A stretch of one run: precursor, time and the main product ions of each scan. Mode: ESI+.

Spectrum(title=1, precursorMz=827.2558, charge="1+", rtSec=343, data=[(207.0652,100.0),(191.0702,79.7),(177.0546,72.6),(365.1011,30.0),(175.0389,29.3),(149.0598,27.0),(193.0495,24.3),(209.0819,23.9),(363.0858,12.5),(395.1124,12.3),(337.1068,12.1),(208.0692,8.7),(159.0438,8.6),(147.0440,8.6),(347.0925,8.4),(305.0807,7.9),(381.0958,7.3),(379.1174,6.8),(335.0915,6.6),(380.1226,5.9),(165.0548,5.3),(333.0762,5.2)])

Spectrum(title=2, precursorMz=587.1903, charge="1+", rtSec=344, data=[(191.0702,100.0),(365.1014,23.9),(337.1067,18.7),(305.0804,16.0),(159.0439,11.3),(207.0647,11.0),(347.0914,9.6),(192.0776,9.5),(277.0856,8.7),(333.0765,8.5),(379.1153,8.0),(297.1127,6.9),(289.0857,6.8),(397.1296,4.9),(175.0387,4.8),(189.0552,4.3),(249.0920,4.2),(319.0953,4.1),(193.0497,4.1),(147.0436,3.9),(309.1117,3.9),(383.1112,3.8)])

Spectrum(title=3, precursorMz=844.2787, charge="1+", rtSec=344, data=[(207.0651,100.0),(365.1017,76.2),(191.0701,63.5),(177.0545,31.1),(175.0388,22.2),(193.0494,21.7),(363.0862,18.8),(397.1279,16.3),(209.0814,15.7),(337.1064,13.1),(149.0596,11.6),(305.0798,9.9),(395.1114,9.4),(333.0750,9.1),(347.0907,8.9),(381.0962,8.0),(335.0909,7.6),(159.0440,7.5),(147.0438,7.4),(379.1181,6.8),(179.0701,6.1),(277.0858,5.9)])

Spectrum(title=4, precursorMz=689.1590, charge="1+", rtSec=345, data=[(689.1616,100.0),(276.0393,18.3),(467.1291,14.4),(231.0267,10.1),(245.0203,9.6),(452.0862,9.2),(451.0795,8.1),(657.1347,6.6),(246.0296,6.5),(483.1060,6.0),(423.1423,5.8),(259.0577,4.9),(645.1744,4.0),(260.0654,3.4),(491.9209,2.0),(347.2660,1.9),(110.9339,1.7),(165.8110,1.7),(167.7948,1.7),(91.9522,1.6),(309.1403,1.6),(152.1668,1.4)])

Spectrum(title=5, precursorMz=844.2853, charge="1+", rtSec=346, data=[(207.0651,100.0),(191.0701,43.7),(365.1016,36.6),(177.0546,26.4),(175.0388,22.2),(193.0495,21.6),(363.0858,19.4),(209.0807,14.1),(337.1067,12.0),(149.0596,10.9),(397.1281,9.6),(147.0439,8.7),(305.0811,8.4),(347.0911,7.4),(381.0963,6.5),(333.0753,6.3),(379.1183,5.4),(395.1118,4.7),(335.0926,4.6),(303.0646,4.1),(179.0701,3.9),(165.0544,3.7)])

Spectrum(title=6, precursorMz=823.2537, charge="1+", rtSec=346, data=[(409.1257,100.0),(203.0677,60.0),(231.0624,45.8),(204.0752,24.5),(381.1323,24.3),(229.0466,20.5),(207.0649,14.9),(205.0503,13.1),(199.0366,10.7),(145.0623,9.9),(205.0834,8.6),(206.0573,8.0),(437.1185,6.4),(175.0394,4.8),(191.0698,4.3),(779.2679,4.0),(335.0889,3.8),(175.0739,3.5),(230.0540,3.4),(193.0500,3.3),(379.0767,3.1),(349.1071,2.9)])

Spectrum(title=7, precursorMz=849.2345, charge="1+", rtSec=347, data=[(229.0470,100.0),(435.1046,91.3),(231.0628,68.9),(437.1205,50.7),(230.0547,46.6),(641.1625,33.2),(199.0367,15.8),(436.1126,12.2),(391.1143,9.8),(207.0647,7.6),(228.0394,7.2),(419.1104,6.8),(203.0672,6.8),(208.0688,4.1),(405.0933,3.6),(849.2228,3.6),(393.1277,3.6),(643.1702,3.6),(597.1724,3.2),(247.0583,3.1),(227.0323,2.8),(175.0388,2.7)])

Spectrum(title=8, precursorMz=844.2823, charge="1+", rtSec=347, data=[(207.0651,100.0),(191.0702,40.6),(177.0546,40.3),(365.1019,36.4),(175.0390,21.3),(193.0495,20.3),(209.0810,20.3),(363.0865,17.3),(149.0597,11.5),(337.1058,10.3),(397.1288,8.9),(147.0440,8.0),(305.0805,7.3),(347.0911,7.1),(303.0653,6.3),(381.0959,6.2),(333.0753,5.6),(395.1125,5.4),(379.1191,5.3),(335.0909,5.1),(277.0865,4.4),(179.0700,3.7)])

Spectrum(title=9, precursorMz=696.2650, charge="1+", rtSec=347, data=[(207.0651,100.0),(193.0496,18.5),(175.0389,18.1),(363.0861,6.7),(147.0441,5.2),(565.1092,3.4),(409.0895,3.0),(381.0962,2.8)])

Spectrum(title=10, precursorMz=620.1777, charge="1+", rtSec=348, data=[(191.0701,100.0),(207.0650,50.3),(205.0493,20.1),(173.0233,19.5),(159.0440,17.5),(175.0389,14.5),(193.0495,14.0),(499.1380,9.5),(208.0685,8.8),(397.0904,8.7),(307.0961,6.7),(553.1104,5.4),(361.0694,5.0),(147.0438,5.0),(527.1315,4.2),(191.0348,3.8),(571.1222,3.4),(363.0843,3.3),(176.0422,3.2),(364.0894,3.1),(365.1030,2.8),(335.0917,2.7)])

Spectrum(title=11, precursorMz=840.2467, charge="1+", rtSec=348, data=[(206.0573,100.0),(207.0650,94.2),(205.0494,74.9),(379.0807,44.8),(411.1064,31.8),(175.0389,26.6),(193.0494,24.4),(363.0861,23.6),(335.0899,17.9),(365.1011,17.8),(393.0967,15.2),(351.0858,11.5),(361.0701,11.4),(333.0748,11.3),(381.0966,10.9),(147.0439,9.7),(319.0601,9.3),(191.0339,8.8),(395.1120,8.1),(347.0558,6.9),(303.0669,6.7),(307.0965,5.3)])

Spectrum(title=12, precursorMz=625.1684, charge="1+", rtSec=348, data=[(401.0991,100.0),(229.0470,57.8),(435.1046,28.2),(625.1683,15.9),(607.1567,15.7),(215.0313,6.7),(581.1824,6.7),(228.0394,6.0),(231.0625,5.3),(419.1206,4.9),(197.0208,4.2),(419.0712,4.1),(227.0318,3.1),(247.0581,3.0),(207.0648,2.8),(389.0986,2.8),(230.0546,2.7),(549.1468,2.1)])

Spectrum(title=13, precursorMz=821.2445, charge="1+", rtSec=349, data=[(203.0678,100.0),(229.0470,77.8),(230.0548,51.5),(435.1046,42.3),(409.1259,33.7),(641.1627,25.8),(437.1200,15.6),(777.2508,14.4),(204.0758,9.4),(581.1777,8.8),(381.1304,7.0),(436.1139,4.7),(615.1845,4.3),(521.1574,4.2),(145.0629,4.0),(205.0842,3.5),(202.0608,3.3),(207.0663,3.3),(201.0524,2.9),(789.2409,2.8),(391.1158,2.7),(364.1312,2.6)])

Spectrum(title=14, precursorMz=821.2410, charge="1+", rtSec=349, data=[(203.0677,100.0),(229.0470,66.9),(230.0549,48.6),(435.1048,34.4),(409.1261,32.6),(641.1628,23.8),(437.1195,14.6),(777.2550,11.5),(204.0752,7.8),(581.1781,6.5),(381.1308,5.2),(615.1804,5.1),(436.1115,5.0),(205.0832,4.6),(821.2532,4.5),(145.0625,3.7),(521.1581,3.6),(247.0569,3.5),(789.2470,3.0),(248.0657,2.6),(201.0524,2.6),(207.0652,2.5)])

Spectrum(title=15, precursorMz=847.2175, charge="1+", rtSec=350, data=[(229.0469,100.0),(435.1046,70.9),(803.2301,49.6),(230.0546,27.4),(390.1071,26.3),(551.1675,13.2),(228.0393,11.7),(641.1613,10.5),(231.0627,9.7),(437.1205,9.7),(436.1127,8.4),(537.1533,7.1),(207.0654,6.1),(596.1642,5.8),(227.0312,5.8),(391.1143,5.7),(493.1645,5.5),(433.0873,5.3),(191.0704,4.6),(359.1259,3.6),(597.1729,3.6),(552.1752,3.2)])

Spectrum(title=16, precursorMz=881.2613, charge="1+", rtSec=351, data=[(229.0470,100.0),(230.0547,69.3),(259.0575,50.4),(673.1887,42.8),(435.1040,19.1),(881.2618,15.1),(436.1119,9.4),(260.0658,8.4),(629.1990,8.2),(391.1147,6.7),(261.0735,5.4),(467.1294,4.9),(231.0622,3.6),(437.1164,3.2),(203.0678,3.2),(641.1611,3.2),(422.1332,2.7),(247.0579,2.7),(248.0649,2.6),(423.1409,2.3),(469.1443,2.3),(407.1477,2.2)])

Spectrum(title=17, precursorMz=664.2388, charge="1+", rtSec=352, data=[(207.0651,100.0),(363.0860,22.3),(193.0500,19.8),(175.0389,17.7),(381.0966,9.1),(147.0441,5.7),(303.0645,5.1),(335.0904,5.1),(331.0599,4.5),(395.1150,4.1),(349.0706,3.4),(409.0935,2.8)])

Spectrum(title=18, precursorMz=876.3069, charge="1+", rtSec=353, data=[(207.0652,100.0),(177.0545,40.6),(191.0702,32.7),(209.0812,20.9),(175.0389,20.3),(193.0493,17.5),(363.0857,14.3),(149.0598,13.2),(147.0439,6.7),(365.1007,4.7),(381.0963,3.5),(159.0441,3.1),(303.0643,3.1),(335.0911,2.5)])

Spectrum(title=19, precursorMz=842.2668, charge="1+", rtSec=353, data=[(207.0651,100.0),(175.0389,21.5),(193.0495,21.3),(363.0860,15.7),(337.1066,8.8),(147.0439,8.1),(309.1120,6.3),(335.0912,4.1),(381.0967,4.0),(395.1116,3.7),(165.0545,3.3),(303.0644,3.1),(331.0597,2.5),(191.0704,2.2)])

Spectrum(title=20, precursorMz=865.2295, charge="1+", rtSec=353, data=[(199.0365,100.0),(231.0625,93.0),(229.0470,70.3),(433.0892,52.5),(228.0391,39.9),(227.0313,39.6),(609.1356,37.4),(404.0869,27.1),(641.1612,23.2),(247.0577,7.4),(230.0549,7.0),(200.0441,5.8),(202.0605,5.0),(435.1018,4.7),(231.0275,3.7),(213.0526,2.9),(645.3674,2.7),(198.0286,2.6),(403.0850,2.5),(539.6994,2.5),(562.0490,2.2),(234.9815,2.2)])

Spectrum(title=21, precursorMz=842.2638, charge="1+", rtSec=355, data=[(207.0651,100.0),(175.0388,23.1),(193.0496,22.1),(363.0858,17.1),(147.0440,8.6),(381.0954,6.1),(335.0904,5.8),(303.0648,5.5),(337.1061,5.2),(395.1118,4.2),(191.0701,4.0),(309.1113,4.0),(165.0546,3.0),(205.0496,2.7),(331.0598,2.5),(569.1422,2.5),(206.0568,2.1)])

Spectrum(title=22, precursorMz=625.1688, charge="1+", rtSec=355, data=[(625.1674,100.0),(229.0470,95.0),(581.1775,64.4),(338.1107,55.8),(401.0992,49.2),(419.1093,43.8),(337.1059,33.6),(435.1038,27.6),(277.0869,22.6),(278.0896,20.5),(549.1529,19.8),(370.1360,18.8),(305.0797,18.5),(306.0833,18.2),(418.1024,17.8),(250.0945,14.7),(230.0549,14.7),(369.1304,13.4),(249.0907,13.1),(436.1124,10.9),(505.1612,10.6),(228.0391,9.7)])

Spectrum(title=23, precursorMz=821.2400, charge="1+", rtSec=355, data=[(203.0678,100.0),(409.1259,83.3),(229.0472,60.3),(581.1765,45.7),(789.2485,36.6),(230.0546,34.4),(435.1051,28.5),(521.1556,24.4),(204.0755,20.8),(381.1302,19.3),(615.1841,17.7),(641.1618,11.9),(777.2456,9.9),(145.0630,8.9),(202.0604,8.9),(549.1483,8.7),(407.1091,7.6),(553.1857,7.0),(205.0496,6.9),(191.0700,6.9),(436.1107,5.8),(231.0625,5.4)])

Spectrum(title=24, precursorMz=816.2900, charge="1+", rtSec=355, data=[(207.0651,100.0),(149.0597,47.5),(177.0546,26.1),(175.0388,20.3),(193.0496,19.6),(191.0703,12.3),(337.1068,10.6),(181.0862,8.6),(147.0436,8.1),(121.0649,7.4),(369.1327,6.4),(363.0875,6.0),(305.0818,5.8),(309.1104,5.6),(209.0811,5.3),(295.0956,4.6),(277.0859,4.6),(387.1435,4.5),(93.0704,3.9),(303.0642,3.6),(395.1118,3.3),(335.0924,3.3)])

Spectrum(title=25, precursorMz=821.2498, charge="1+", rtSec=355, data=[(203.0678,100.0),(229.0473,79.3),(581.1774,73.2),(409.1260,62.6),(230.0545,49.9),(789.2516,49.8),(435.1053,36.9),(521.1573,30.0),(615.1841,20.7),(381.1298,18.0),(204.0755,16.8),(553.1870,14.9),(777.2488,13.3),(437.1211,12.1),(641.1628,11.9),(549.1506,11.8),(565.1480,8.5),(597.1689,8.2),(407.1083,6.7),(231.0637,6.5),(145.0625,6.3),(201.0521,6.0)])

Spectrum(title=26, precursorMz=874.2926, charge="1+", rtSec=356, data=[(207.0651,100.0),(363.0858,25.4),(175.0388,18.6),(193.0495,16.5),(335.0909,9.1),(381.0964,7.7),(303.0645,5.9),(147.0438,5.8),(395.1127,4.2),(331.0598,3.5),(165.0546,2.7),(367.1153,2.4),(307.0970,2.3)])

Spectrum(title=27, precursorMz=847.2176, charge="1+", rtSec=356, data=[(229.0470,100.0),(435.1048,92.9),(230.0545,50.0),(433.0890,30.9),(803.2325,26.8),(641.1615,25.0),(437.1201,19.8),(434.0976,16.8),(390.1075,16.1),(207.0651,15.5),(436.1130,14.9),(231.0627,14.3),(227.0317,12.2),(551.1656,11.5),(403.0789,9.4),(191.0709,9.3),(389.0994,8.7),(640.1495,8.7),(228.0401,8.1),(208.0696,7.6),(391.1143,7.0),(639.1458,6.6)])

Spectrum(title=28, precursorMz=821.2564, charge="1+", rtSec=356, data=[(203.0677,100.0),(409.1256,89.6),(229.0470,63.1),(581.1765,43.6),(230.0547,41.0),(789.2498,36.8),(435.1049,27.2),(381.1314,26.4),(615.1823,25.5),(521.1577,22.4),(204.0753,17.9),(549.1498,13.0),(641.1659,11.6),(202.0607,10.9),(390.1085,10.5),(777.2509,9.5),(553.1840,9.0),(145.0632,8.5),(407.1105,7.6),(437.1219,7.5),(205.0843,6.2),(351.1208,5.9)])

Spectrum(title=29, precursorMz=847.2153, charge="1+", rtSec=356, data=[(435.1051,100.0),(229.0469,76.7),(230.0550,40.0),(641.1643,29.7),(433.0898,20.5),(803.2319,15.4),(437.1229,15.0),(436.1138,13.5),(434.0970,12.4),(231.0626,11.7),(207.0652,11.6),(177.0550,11.5),(191.0702,9.0),(390.1074,8.2),(175.0390,7.9),(149.0598,7.8),(228.0394,7.4),(227.0315,7.0),(640.1493,6.7),(403.0777,6.6),(389.1007,6.4),(537.1517,5.6)])

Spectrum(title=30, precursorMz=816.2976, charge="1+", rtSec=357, data=[(207.0651,100.0),(149.0597,48.7),(193.0497,21.2),(175.0390,20.5),(177.0546,14.6),(369.1334,13.1),(337.1057,13.1),(309.1104,10.5),(181.0861,9.5),(147.0442,8.6),(277.0856,8.4),(191.0702,8.0),(305.0818,6.5),(121.0652,6.4),(363.0873,6.2),(209.0817,3.6),(335.0889,3.4),(165.0546,3.4),(323.0908,3.2),(281.1162,3.1),(295.0959,3.1),(395.1115,3.0)])

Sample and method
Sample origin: Stachytarpheta cayennensis
MS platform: Q Exactive
Method: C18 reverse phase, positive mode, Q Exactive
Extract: methanol-water (4:1)
Latitude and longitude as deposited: 21.64 N, 158.05 W
Material: plant
Dataset: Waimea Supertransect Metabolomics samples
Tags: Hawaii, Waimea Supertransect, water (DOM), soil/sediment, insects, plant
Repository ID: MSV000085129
